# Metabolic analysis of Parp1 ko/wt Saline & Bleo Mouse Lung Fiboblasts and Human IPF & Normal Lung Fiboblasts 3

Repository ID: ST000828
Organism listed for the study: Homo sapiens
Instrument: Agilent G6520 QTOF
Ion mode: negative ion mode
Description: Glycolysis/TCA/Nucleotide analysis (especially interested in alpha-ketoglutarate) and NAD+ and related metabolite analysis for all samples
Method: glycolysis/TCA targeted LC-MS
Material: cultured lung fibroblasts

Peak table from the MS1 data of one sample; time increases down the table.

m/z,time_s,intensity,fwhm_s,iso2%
330.918,601,5.3e2,31,-
115.039,603,6.4e2,19,-
242.174,603,6.3e2,15,-
1036.057,603,5.2e2,19,-
177.036,604,7.0e2,11,-
380.992,604,5.3e2,4,-
235.179,605,8.4e2,40,-
250.042,605,7.6e2,7,-
325.021,605,7.1e2,28,-
130.086,605,6.9e2,37,-
211.065,605,5.1e2,36,-
223.015,605,7.5e2,6,-
250.038,606,9.1e2,16,-
195.812,606,7.2e2,8,-
113.019,606,5.5e2,32,-
162.838,607,5.5e2,21,-
303.231,607,5.2e2,8,-
258.918,610,8.0e2,46,-
347.087,610,7.9e2,20,-
828.977,611,6.3e2,8,-
249.973,611,6.2e2,15,-
223.019,613,9.7e2,8,-
177.043,613,7.7e2,6,-
161.010,613,5.5e2,11,-
277.047,613,5.0e2,6,-
982.292,614,7.5e2,10,-
209.068,614,5.9e2,31,-
450.099,614,5.5e2,41,-
116.927,615,5.2e2,16,-
882.027,616,5.5e2,12,-
316.061,617,1.1e3,63,-
271.156,617,6.1e2,31,-
968.999,617,5.2e2,17,-
176.991,618,6.0e2,8,-
380.994,618,5.6e2,11,-
138.019,618,5.2e2,28,-
331.102,618,5.0e2,8,-
262.060,619,8.4e2,12,-
311.163,619,4.9e2,8,-
330.918,620,6.4e2,18,-
